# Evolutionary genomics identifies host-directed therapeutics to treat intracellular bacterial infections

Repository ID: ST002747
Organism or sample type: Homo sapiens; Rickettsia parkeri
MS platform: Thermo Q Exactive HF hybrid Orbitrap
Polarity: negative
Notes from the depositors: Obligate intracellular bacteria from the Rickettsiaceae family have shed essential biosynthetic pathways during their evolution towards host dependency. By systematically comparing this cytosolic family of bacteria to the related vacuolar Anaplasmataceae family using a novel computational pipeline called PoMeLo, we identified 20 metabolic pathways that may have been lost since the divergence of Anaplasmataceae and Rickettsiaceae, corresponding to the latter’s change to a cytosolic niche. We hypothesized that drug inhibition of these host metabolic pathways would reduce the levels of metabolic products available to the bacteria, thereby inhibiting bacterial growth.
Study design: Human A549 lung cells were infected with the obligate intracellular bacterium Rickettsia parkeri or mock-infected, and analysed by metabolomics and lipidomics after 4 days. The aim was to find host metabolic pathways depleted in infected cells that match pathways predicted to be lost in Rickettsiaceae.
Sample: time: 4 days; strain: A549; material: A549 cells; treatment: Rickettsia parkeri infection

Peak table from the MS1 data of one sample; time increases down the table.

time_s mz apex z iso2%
342 800.318 3.8e5 - -
342 1480.134 3.5e5 1 -
342 1390.063 2.7e5 1 -
342 1494.152 4.6e5 1 -
342 775.547 4.3e5 - -
342 786.303 3.6e5 - -
342 744.528 3.1e5 - -
342 1490.090 3.0e5 - -
342 1488.044 3.0e5 1 -
342 228.901 2.6e5 - -
343 596.527 7.6e5 1 -
343 1396.017 6.6e5 1 51
343 1516.112 5.9e5 1 49
343 228.907 2.4e5 - -
343 1438.880 2.0e5 - -
343 702.545 6.8e5 1 -
343 599.501 2.3e5 - -
343 646.319 1.0e6 - -
343 726.526 7.2e5 - -
343 703.513 6.4e5 - -
343 765.577 6.1e5 - -
343 723.457 4.9e5 - -
343 344.135 4.4e5 - -
343 942.618 3.7e5 - -
343 675.509 3.3e5 - -
343 723.862 3.2e5 - -
343 1513.070 2.3e5 - -
344 790.621 8.8e5 1 -
344 1464.049 3.3e5 1 -
344 312.172 2.7e5 - -
344 1491.097 2.4e5 - -
344 1168.877 2.3e5 - -
344 892.608 7.5e5 1 -
344 785.510 6.1e5 - -
344 339.200 4.4e5 - -
344 1453.111 3.5e5 - -
345 775.600 1.1e6 - -
345 941.614 6.6e5 - -
345 1054.789 4.3e5 1 -
345 907.565 4.1e5 1 -
345 647.324 3.1e5 - -
345 804.519 2.4e5 - -
345 736.530 2.2e5 - -
345 789.618 1.6e6 - -
345 1472.048 1.3e6 1 54
345 1261.815 1.1e6 1 37
345 1466.098 8.9e5 1 74
345 1506.090 8.1e5 1 -
345 878.591 3.6e5 1 -
345 1492.110 3.5e5 1 -
345 1532.107 3.1e5 1 -
345 1423.035 2.4e5 - -
346 903.598 1.2e6 1 28
346 785.583 9.8e5 1 -
346 875.601 5.1e5 1 -
346 727.986 2.4e5 - -
346 717.103 2.4e5 - -
346 728.559 2.3e5 - -
346 578.346 2.1e5 - -
346 1498.066 3.7e5 - -
346 297.153 3.0e5 - -
346 750.572 2.6e5 - -
346 1576.148 2.0e5 - -
347 1235.799 4.3e5 1 -
347 782.372 4.0e5 - -
347 768.356 3.6e5 - -
347 352.213 3.5e5 - -
347 1175.777 3.3e5 1 -
347 723.332 3.0e5 - -
347 267.233 2.3e5 - -
347 799.371 1.9e5 - -
347 870.616 7.1e5 - -
347 1536.151 3.6e5 1 -
347 1522.136 3.2e5 1 -
347 639.522 2.5e5 - -
347 796.552 1.9e5 - -
347 1482.091 1.2e6 1 -
347 814.599 1.0e6 - -
347 718.540 8.0e5 - -
347 1526.136 7.9e5 1 67
347 1512.122 6.1e5 1 47
347 880.608 3.9e5 - -
347 701.515 3.7e5 - -
347 1499.068 3.6e5 1 -
347 735.555 3.0e5 - -
348 720.356 1.1e6 1 -
348 706.341 6.8e5 - -
348 784.352 4.3e5 - -
348 798.368 4.3e5 - -
348 651.521 3.1e5 - -
348 1406.060 2.6e5 - -
348 536.396 2.1e5 - -
348 855.596 1.4e6 - -
348 828.615 1.3e6 1 -
348 1222.936 4.0e5 1 -
348 280.236 2.6e5 - -
349 1552.153 1.4e6 1 41
349 1538.139 9.4e5 1 48
349 304.236 3.2e5 - -
349 895.628 2.8e5 - -
349 795.550 2.1e5 - -
350 1432.075 3.8e5 1 -
350 1508.106 8.8e5 1 -
350 697.505 4.8e5 - -
350 840.615 2.6e5 - -
351 818.170 4.6e5 - -
351 866.592 8.6e5 1 -
351 746.563 4.7e5 - -
352 1484.102 1.0e6 1 40
352 764.525 1.0e6 - -
352 1510.116 6.2e5 1 -
352 722.553 4.4e5 - -
352 228.069 4.3e5 - -
352 821.565 4.1e5 - -
352 723.480 3.1e5 - -
352 699.554 4.1e5 - -
353 1581.178 1.2e6 - -
353 1458.090 9.8e5 1 55
353 1561.154 9.6e5 1 71
353 839.601 4.2e5 - -
353 765.528 3.4e5 - -
354 754.540 1.1e6 - -
354 776.551 7.7e5 - -
354 1500.100 5.2e5 - -
354 817.560 5.0e5 - -
354 787.546 3.9e5 - -
354 804.165 2.9e5 3 -
354 554.515 5.3e5 - -
354 891.598 4.9e5 1 -
355 297.153 3.6e5 - -
355 1236.025 1.5e6 1 38
355 1262.039 5.9e5 1 -
355 1501.104 5.1e5 - -
355 878.629 4.3e5 1 -
355 1550.118 3.6e5 - -
355 713.290 1.5e6 1 -
355 1278.036 1.4e6 1 44
355 1328.053 6.4e5 1 -
355 1248.025 6.1e5 1 -
355 1587.172 4.3e5 1 -
355 621.520 4.2e5 - -
355 755.544 4.0e5 - -
355 697.303 2.3e5 - -
356 770.571 9.5e5 1 -
356 686.271 5.6e5 - -
356 834.607 2.6e5 - -
356 894.625 9.4e5 1 -
356 1526.117 5.9e5 1 65
356 1275.044 3.3e5 - -
356 1576.135 2.9e5 - -
356 625.517 2.3e5 - -
357 696.300 9.6e5 - -
357 790.595 8.6e5 1 -
357 776.586 6.6e5 - -
357 389.291 5.0e5 - -
357 693.301 2.6e5 - -
357 814.599 1.7e6 - -
357 1536.129 5.4e5 1 -
357 881.613 3.6e5 1 -
357 1589.186 3.3e5 - -
357 654.538 3.1e5 - -
357 692.304 2.7e5 - -
357 280.236 2.4e5 - -
357 596.784 2.0e5 - -
357 845.040 1.9e5 - -
358 301.791 1.1e6 - -
358 1312.057 2.0e5 1 -
358 820.560 1.9e5 - -
358 596.259 3.0e5 - -
358 1228.020 2.3e5 - -
358 1286.041 1.3e6 1 42
358 1534.122 7.4e5 1 -
358 1304.051 5.8e5 1 63
358 880.609 4.3e5 - -
358 570.510 2.6e5 - -
359 620.538 7.2e5 - -
359 1552.130 5.4e5 1 -
359 407.389 2.8e5 - -
359 815.602 8.7e5 1 -
359 836.420 3.7e5 - -
359 762.544 3.4e5 - -
359 920.639 2.5e5 - -
359 892.604 2.1e5 - -
359 705.568 2.0e5 - -
359 808.599 1.9e5 - -
360 381.374 1.7e6 1 -
360 800.560 6.0e5 - -
360 824.420 5.6e5 1 -
360 566.516 5.0e5 1 -
360 838.435 4.4e5 1 -
360 572.433 3.6e5 1 -
360 597.474 3.0e5 - -
360 563.517 2.3e5 - -
360 1254.036 5.4e5 - -
360 1511.123 4.0e5 - -
360 339.327 2.8e5 - -
360 811.598 2.1e5 - -
361 460.347 9.0e5 1 -
361 638.333 7.2e5 1 -
361 822.405 4.1e5 1 -
361 706.341 3.6e5 - -
361 581.538 2.2e5 - -
361 310.202 2.2e5 - -
361 821.420 2.1e5 - -
361 359.153 2.0e5 - -
361 876.614 3.8e5 1 -
361 301.797 3.7e5 - -
362 812.582 1.3e6 1 -
362 792.579 6.0e5 1 -
362 781.353 5.0e5 - -
362 1476.100 4.5e5 1 49
362 1466.061 3.0e5 1 69
362 862.599 2.5e5 - -
362 798.368 1.2e6 1 9
362 784.352 1.1e6 1 12
362 277.217 2.2e5 - -
362 809.584 2.1e5 1 -
362 837.420 1.9e5 - -
362 917.615 1.4e6 1 20
362 1502.117 1.3e6 1 48
362 1434.055 1.2e6 1 45
362 416.022 3.5e5 - -
362 798.529 3.4e5 - -
362 1442.061 3.3e5 1 45
362 1530.138 2.4e5 1 -
362 796.388 2.2e5 - -
362 1512.128 2.1e5 1 -
362 250.145 2.0e5 - -
362 786.612 1.8e5 - -
363 853.613 8.0e5 - -
363 839.602 4.0e5 - -
363 689.536 2.4e5 - -
363 493.360 2.2e5 - -
363 609.473 4.1e5 1 -
363 810.406 2.9e5 - -
364 802.563 3.2e5 - -
364 606.475 2.5e5 - -
364 608.527 9.3e5 1 -
364 301.792 8.8e5 - -
364 1528.131 6.3e5 1 -
364 605.528 4.8e5 1 -
364 1492.075 3.8e5 - -
364 1249.814 2.5e5 - -
364 854.431 2.5e5 - -
365 622.543 1.7e6 1 -
365 623.490 1.1e6 1 -
365 852.613 8.7e5 - -
365 1460.073 6.7e5 1 38
365 838.597 5.9e5 - -
365 562.521 3.0e5 - -
365 637.469 2.8e5 - -
365 1560.132 2.2e5 - -
365 772.521 2.2e5 - -
365 1136.724 2.1e5 - -
365 681.567 2.0e5 - -
365 720.335 7.2e5 1 -
365 1578.147 4.7e5 1 -
365 591.573 4.2e5 1 -
365 760.628 2.3e5 - -
365 760.570 1.9e5 - -
366 782.372 1.4e6 1 -
366 768.358 1.3e6 1 -
366 1552.131 9.1e5 1 60
366 766.135 3.7e5 - -
366 1540.135 2.9e5 - -
366 655.393 2.0e5 - -
366 672.415 2.0e5 - -
366 766.928 5.8e5 - -
366 765.358 3.6e5 1 -
366 1493.077 3.3e5 - -
366 1098.814 2.3e5 - -
366 829.540 2.0e5 - -
366 508.376 1.9e5 - -
366 235.121 1.9e5 - -
367 703.552 2.6e5 - -
367 759.569 4.6e5 - -
367 848.543 3.9e5 1 -
367 1519.095 2.4e5 - -
367 1488.095 5.0e5 - -
367 1561.112 2.9e5 - -
368 1486.084 1.2e6 - -
368 766.476 1.0e6 1 -
368 301.793 7.4e5 - -
368 864.614 3.6e5 1 -
368 1538.149 3.1e5 - -
368 807.597 2.9e5 - -
368 383.175 2.3e5 - -
368 283.256 2.1e5 - -
368 702.545 2.0e5 - -
368 878.630 6.2e5 1 -
368 943.629 3.6e5 - -
368 1514.131 3.0e5 - -
368 530.466 2.9e5 - -
368 1562.148 2.9e5 1 -
369 824.544 2.1e5 - -
369 529.463 4.8e5 - -
370 604.460 1.4e6 1 13
370 794.562 5.7e5 - -
370 811.599 5.6e5 1 -
370 880.647 3.6e5 - -
370 471.385 3.1e5 - -
370 1483.909 2.7e5 - -
370 722.515 2.2e5 1 -
370 1547.183 2.0e5 - -
370 701.534 2.0e5 - -
370 785.583 1.4e6 1 -
370 1462.122 7.6e5 1 36
370 1522.175 3.6e5 1 -
370 728.559 3.2e5 1 -
370 704.525 2.7e5 - -
370 250.145 2.0e5 - -
370 1279.068 1.9e5 - -
371 598.517 1.2e6 1 -
371 601.517 8.5e5 1 -
371 623.454 3.5e5 1 -
371 535.521 3.4e5 - -
371 837.613 2.5e5 - -
371 571.498 2.5e5 - -
371 763.548 2.3e5 - -
371 1549.195 2.2e5 - -
371 872.262 2.1e5 - -
371 895.628 2.1e5 - -
371 649.509 6.3e5 - -
371 704.560 5.9e5 - -
371 652.515 4.3e5 - -
371 1436.105 3.2e5 1 -
371 866.630 3.1e5 - -
371 574.498 2.9e5 - -
371 706.342 2.6e5 - -
371 1484.163 2.4e5 - -
371 1282.068 2.2e5 - -
371 1498.176 2.2e5 1 -
371 619.554 2.2e5 - -
371 1508.163 2.2e5 1 -
371 881.650 2.0e5 - -
372 538.521 1.1e6 1 -
372 637.470 5.2e5 1 -
372 1518.118 2.7e5 - -
372 1261.057 2.7e5 - -
372 771.463 1.9e5 - -
372 712.530 9.0e5 - -
372 762.586 7.6e5 1 -
372 826.400 4.8e5 1 -
372 834.615 4.2e5 - -
372 770.338 2.3e5 - -
373 838.597 1.3e6 1 -
373 1444.113 9.3e5 1 43
373 1264.057 6.0e5 1 31
373 762.545 5.3e5 - -
373 1468.082 5.0e5 1 -
373 1279.826 4.7e5 1 36
373 894.625 4.3e5 - -
373 812.383 4.1e5 1 -
373 810.404 4.1e5 - -
373 1548.193 3.1e5 - -
373 800.561 2.9e5 - -
373 724.877 2.6e5 - -
373 720.358 2.5e5 - -
373 1283.071 2.0e5 - -
373 828.569 1.9e5 - -
373 1450.065 7.4e5 1 48
373 1469.079 5.2e5 - -
373 1494.124 4.6e5 1 -
373 1520.137 3.8e5 1 -
373 730.397 3.5e5 1 -
373 1500.078 3.4e5 1 72
374 1524.194 5.7e5 1 -
374 796.389 3.7e5 - -
374 705.565 3.6e5 - -
374 1510.181 3.1e5 1 -
374 859.626 7.2e5 - -
374 650.512 3.5e5 - -
374 1477.085 3.4e5 1 -
374 806.533 2.0e5 - -
374 623.545 1.9e5 - -
374 728.542 3.4e5 - -
374 724.167 2.3e5 - -
375 552.500 3.8e5 - -
375 1495.115 2.2e5 - -
375 858.624 1.4e6 - -
375 566.516 8.0e5 1 -
375 1488.138 5.6e5 1 48
376 1476.080 3.4e5 - -
376 860.630 2.0e5 - -
376 1536.198 8.9e5 1 43
376 906.636 2.6e5 1 -
377 1550.211 1.2e6 1 45
377 1496.143 9.9e5 1 36
377 730.576 9.3e5 1 -
377 588.464 6.0e5 1 -
377 752.363 2.5e5 - -
377 591.464 1.5e6 1 -
377 1135.763 3.8e5 2 -
377 794.374 3.2e5 1 -
377 762.964 3.0e5 2 -
377 808.389 2.6e5 - -
377 886.617 2.5e5 1 -
377 872.597 1.9e5 1 -
377 1492.924 1.9e5 - -
377 807.586 1.9e5 - -
